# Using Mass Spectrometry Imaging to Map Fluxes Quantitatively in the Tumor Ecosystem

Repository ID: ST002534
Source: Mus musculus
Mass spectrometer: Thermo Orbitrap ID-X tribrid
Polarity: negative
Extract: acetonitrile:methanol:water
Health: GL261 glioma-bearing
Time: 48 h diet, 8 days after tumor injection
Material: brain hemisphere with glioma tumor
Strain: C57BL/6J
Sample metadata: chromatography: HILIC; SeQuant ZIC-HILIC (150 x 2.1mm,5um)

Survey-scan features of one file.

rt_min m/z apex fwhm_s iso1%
15.43 142.051 2.3e3 22 -
15.43 87.003 1.8e3 28 -
15.47 114.936 1.8e3 20 -
15.47 171.139 1.6e3 76 -
15.50 274.882 1.3e4 52 -
15.50 195.906 3.7e3 16 -
15.50 272.883 3.0e3 12 -
15.50 94.030 1.9e3 12 -
15.50 245.879 1.4e3 44 -
15.53 94.993 2.7e4 18 -
15.53 83.025 6.7e3 16 -
15.53 90.971 6.5e3 42 -
15.53 98.025 5.6e3 8 -
15.53 91.040 5.1e3 8 -
15.53 134.047 4.6e3 8 -
15.53 96.970 3.1e3 24 -
15.53 131.035 1.6e3 24 -
15.53 412.848 1.5e3 98 -
15.56 133.014 6.9e3 52 -
15.56 572.811 4.7e3 60 -
15.56 154.960 2.9e3 22 -
15.56 166.957 2.5e3 20 -
15.56 532.828 1.5e3 26 -
15.60 87.009 6.6e3 46 -
15.60 92.025 5.2e3 26 -
15.60 173.496 5.0e3 58 -
15.60 158.950 4.0e3 30 -
15.63 83.025 6.3e3 14 -
15.63 107.934 4.3e3 20 -
15.63 74.025 2.6e3 14 -
15.63 87.003 2.6e3 14 -
15.66 75.962 3.6e3 28 -
15.70 166.054 8.0e3 26 -
15.73 748.778 1.6e3 22 -
15.76 91.040 6.0e3 24 -
15.79 191.020 1.6e4 24 7
15.79 78.957 3.1e3 12 -
15.79 87.003 3.1e3 8 -
15.79 560.840 2.3e3 24 -
15.83 98.025 6.0e3 18 -
15.83 96.960 4.6e3 42 -
15.83 514.832 1.6e3 16 -
